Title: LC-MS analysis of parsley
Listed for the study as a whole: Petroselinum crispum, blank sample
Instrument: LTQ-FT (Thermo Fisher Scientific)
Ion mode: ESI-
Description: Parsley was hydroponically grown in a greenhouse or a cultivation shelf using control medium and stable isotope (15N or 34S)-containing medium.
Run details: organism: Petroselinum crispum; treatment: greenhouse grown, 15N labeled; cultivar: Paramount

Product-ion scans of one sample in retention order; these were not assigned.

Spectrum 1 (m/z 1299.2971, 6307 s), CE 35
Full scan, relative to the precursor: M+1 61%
519.4050/8.8 605.1585/100.0 647.1034/53.3 648.7377/19.2
649.4183/4.9 758.7148/6.0 1028.8364/5.2 1042.8385/13.0
1047.1372/5.9 1210.8767/6.4 1254.6960/20.6

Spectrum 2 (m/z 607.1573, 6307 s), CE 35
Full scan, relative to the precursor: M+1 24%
269.0696/100.0 270.0742/94.0 271.1191/48.0 311.0793/4.0
444.1823/4.2 445.1301/7.5 473.2076/11.9 474.1586/27.7
475.2730/39.3 487.1520/4.8 546.2849/10.5 547.2145/23.0
563.4175/6.0 564.2742/32.0 565.2905/59.9

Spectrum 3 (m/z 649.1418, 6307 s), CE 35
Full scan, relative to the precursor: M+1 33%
270.0947/14.8 313.1825/22.4 385.3843/20.5 412.8202/23.9
486.2298/16.7 547.6193/73.4 564.4499/19.1 570.1513/41.9
575.3788/14.9 582.4623/34.9 602.7209/16.7 606.2217/22.9
607.3927/16.3 608.0894/27.1 617.9147/13.3 627.0107/100.0
632.1098/12.1 636.2413/12.8

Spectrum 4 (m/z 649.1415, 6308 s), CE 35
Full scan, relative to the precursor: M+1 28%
269.2265/36.8 278.0875/26.8 422.1653/30.2 457.1101/31.2
498.9745/31.1 516.8375/47.4 517.5714/40.6 529.2301/29.3
555.2547/31.6 566.0351/29.0 569.4820/27.4 588.0529/90.7
592.1723/26.5 604.2587/32.1 605.3397/100.0 607.3238/79.5
630.8282/89.1 634.3129/92.0

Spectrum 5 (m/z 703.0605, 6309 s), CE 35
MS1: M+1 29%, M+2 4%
617.0322/100.0 634.9207/13.7 658.9802/20.4

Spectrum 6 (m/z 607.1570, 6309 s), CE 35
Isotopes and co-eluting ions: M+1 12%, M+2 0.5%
269.0653/100.0 270.0899/83.3 271.0970/61.0 311.1630/6.6
312.0417/4.6 444.1467/4.7 445.1851/6.8 473.2147/10.7
474.1893/24.4 475.1631/46.2 487.1528/7.9 546.3214/7.8
547.2899/32.0 564.3404/22.1 565.1891/75.7

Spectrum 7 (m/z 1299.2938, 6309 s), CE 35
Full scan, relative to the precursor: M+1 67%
942.9882/20.7 1126.4919/35.1 1213.1420/100.0 1217.3956/41.7
1218.0148/37.0 1273.6827/21.2 1281.6129/16.6

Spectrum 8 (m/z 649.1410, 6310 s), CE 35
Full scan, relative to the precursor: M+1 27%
353.0275/28.9 459.1708/22.4 471.0980/21.8 499.2746/26.1
501.8834/73.9 517.1951/53.9 528.2448/21.8 528.9124/37.0
567.7599/42.6 588.2507/61.3 602.8145/75.2 603.6775/51.9
604.6705/66.3 605.9340/100.0 607.2255/23.1 611.5928/37.1
631.4819/45.0 633.7933/28.3

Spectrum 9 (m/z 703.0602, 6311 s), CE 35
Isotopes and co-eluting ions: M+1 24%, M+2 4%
617.0762/100.0 635.0126/11.5 658.4324/4.6 659.0524/14.8

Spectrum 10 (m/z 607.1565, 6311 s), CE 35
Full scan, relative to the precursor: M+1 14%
269.0890/100.0 270.0828/88.9 271.1092/66.7 311.1042/4.8
313.2061/4.2 445.2951/7.7 473.1833/9.5 474.2503/28.1
475.3067/46.0 487.2458/6.8 546.3870/7.3 547.2017/25.5
563.4594/4.4 564.1665/19.1 565.1931/82.1

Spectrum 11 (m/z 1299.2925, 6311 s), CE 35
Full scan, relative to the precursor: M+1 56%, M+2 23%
991.1947/52.1 996.6178/20.4 1071.0155/42.0 1135.9192/74.6
1210.9597/9.3 1252.7822/100.0 1257.9153/40.3 1266.9204/51.2
1270.9379/19.5

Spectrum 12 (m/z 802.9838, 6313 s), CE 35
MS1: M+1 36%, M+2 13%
670.9406/34.6 712.3690/4.5 713.0198/21.3 716.1750/5.5
717.0042/32.6 756.8987/100.0 758.0308/4.4 758.9597/16.7

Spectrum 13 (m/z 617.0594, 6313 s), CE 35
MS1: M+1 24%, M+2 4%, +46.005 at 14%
269.1126/100.0 347.1561/13.5 383.1168/8.0 395.0744/13.5
425.0063/8.8 455.0617/4.6 467.0708/4.6 469.2287/4.5
470.1119/15.9 485.0098/39.7 497.0227/9.4 585.1036/8.8
598.9815/5.6

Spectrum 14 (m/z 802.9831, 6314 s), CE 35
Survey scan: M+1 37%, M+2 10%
670.9057/35.4 712.9561/27.1 716.1139/7.3 717.0151/30.8
756.9479/100.0 758.9371/18.9

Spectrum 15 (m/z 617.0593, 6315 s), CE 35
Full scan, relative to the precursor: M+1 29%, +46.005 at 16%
269.0790/100.0 341.0425/4.2 347.2162/17.4 383.0227/7.5
395.0308/15.2 425.2314/9.8 455.0147/5.8 467.0491/6.8
470.0651/15.1 470.7216/5.8 484.4757/4.8 485.1306/50.9
487.0085/4.1 497.0289/10.2 572.5900/4.2 585.1049/7.1
586.6003/4.5 599.0612/5.4

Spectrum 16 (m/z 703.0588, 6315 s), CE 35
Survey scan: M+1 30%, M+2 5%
617.0823/100.0 618.0944/16.1 635.0084/16.5 659.0602/21.0
660.1409/5.0

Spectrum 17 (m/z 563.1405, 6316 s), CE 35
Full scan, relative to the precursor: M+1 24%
269.0587/100.0 431.2443/17.8

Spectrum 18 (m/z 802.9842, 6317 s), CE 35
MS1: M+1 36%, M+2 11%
670.9314/34.7 712.3568/4.0 712.9860/24.6 716.8465/35.9
756.8507/100.0 758.9492/17.1

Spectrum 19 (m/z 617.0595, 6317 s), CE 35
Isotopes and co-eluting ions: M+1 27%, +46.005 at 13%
269.0807/100.0 341.1160/5.0 347.1448/12.7 383.1315/9.8
395.0930/16.7 397.1495/4.5 425.0559/14.0 455.1588/5.6
467.1342/6.4 470.1632/16.0 485.0709/50.3 497.0317/10.1
585.0319/9.0 587.0224/4.8 599.1518/5.9

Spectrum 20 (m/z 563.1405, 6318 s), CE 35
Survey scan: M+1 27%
269.0909/100.0 431.1757/18.9

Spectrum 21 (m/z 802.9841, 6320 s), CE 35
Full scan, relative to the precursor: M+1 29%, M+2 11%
627.8436/4.7 654.0081/4.1 670.9210/13.4 671.9609/38.1
713.1436/14.8 713.9483/28.3 717.1241/18.8 718.0164/40.4
757.1160/55.9 757.9642/100.0 758.8282/11.2 759.9318/29.1
775.5663/4.4 780.3560/5.5 781.4145/5.7

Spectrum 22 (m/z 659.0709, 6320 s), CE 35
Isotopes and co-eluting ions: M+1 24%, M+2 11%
269.0385/48.0 341.0318/21.1 383.1274/25.7 395.1214/45.1
397.0565/22.3 425.0759/93.5 455.0139/20.8 526.5304/18.8
527.1833/76.7 599.0299/31.1 613.3314/28.5 614.5548/21.9
615.8609/38.2 617.1824/100.0 629.2562/35.4 636.0695/27.1
637.1541/39.7 638.3654/32.0

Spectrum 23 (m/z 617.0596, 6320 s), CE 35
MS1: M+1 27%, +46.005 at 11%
269.1264/100.0 270.1770/72.7 347.0637/15.4 348.0643/12.4
395.1403/13.5 396.2187/16.3 470.3759/41.1 471.0833/11.6
485.0309/27.3 486.0588/69.4 498.1305/13.6 551.3502/14.4
573.6423/12.8 586.1340/12.6 588.1041/11.9 594.6832/17.4
596.0468/12.6 600.2524/15.2

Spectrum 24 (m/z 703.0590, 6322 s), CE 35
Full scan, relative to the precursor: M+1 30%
617.0678/100.0 618.0630/32.3 634.8702/19.0 636.0158/4.8
659.0107/21.2 660.0565/9.8

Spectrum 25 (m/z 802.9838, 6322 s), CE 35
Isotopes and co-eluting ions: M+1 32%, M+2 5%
670.9915/8.9 672.0251/39.5 713.1131/14.3 713.9683/28.9
717.0914/18.6 718.0646/31.6 757.1513/47.6 757.9350/100.0
759.0576/13.6 760.0323/25.4 781.2612/7.6

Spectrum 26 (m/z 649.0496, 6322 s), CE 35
517.4260/8.8 559.0312/5.0 574.6996/5.4 587.3106/6.2
588.2325/25.0 592.7607/5.4 596.8457/5.3 602.5919/9.3
604.6900/31.2 605.6326/23.4 612.1702/5.0 617.0844/100.0
625.3964/12.2 626.2675/9.8 631.5916/5.9 633.7855/8.2
634.8913/35.1 639.4764/8.1

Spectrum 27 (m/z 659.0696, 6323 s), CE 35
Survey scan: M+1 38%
269.1259/47.8 383.0408/21.7 395.1282/65.8 397.1162/18.8
425.0409/91.4 454.9250/32.5 491.1430/18.8 497.0622/21.0
527.0774/100.0 599.1078/27.4 613.0577/44.8 615.5311/32.7
616.4266/45.3 617.1272/98.2 628.9952/27.8 635.5298/29.7
636.8188/25.4 638.3572/38.5

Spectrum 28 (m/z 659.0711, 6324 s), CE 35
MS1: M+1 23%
269.1583/43.7 341.0391/24.3 367.0230/15.1 382.8586/24.0
395.1266/47.9 425.1404/67.7 454.9858/20.4 526.9595/97.9
599.2267/33.5 613.0373/31.2 614.4609/15.6 615.8427/31.4
617.0996/100.0 628.9898/25.5 635.0967/31.4 636.0082/28.0
637.1689/22.1 638.1672/39.0

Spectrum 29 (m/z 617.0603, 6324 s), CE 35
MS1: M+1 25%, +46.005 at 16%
269.0497/100.0 270.0488/75.2 347.0222/11.9 348.2043/10.4
396.1001/19.0 426.0489/13.3 456.1285/10.3 468.1733/8.1
469.9092/10.4 471.8240/8.8 485.0897/17.7 486.0583/62.6
498.0479/13.4 571.6962/8.9 573.7393/16.9 586.1961/13.0
594.6856/8.3 599.8799/22.0

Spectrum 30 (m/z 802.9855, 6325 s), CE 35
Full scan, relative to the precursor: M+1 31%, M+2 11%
653.8996/4.2 670.8749/6.8 672.0479/33.5 713.1284/8.6
713.9267/23.7 716.9361/10.8 718.0037/39.0 729.7822/4.2
756.8894/18.6 757.9937/100.0 759.2580/5.1 760.0648/26.8
780.3481/7.8
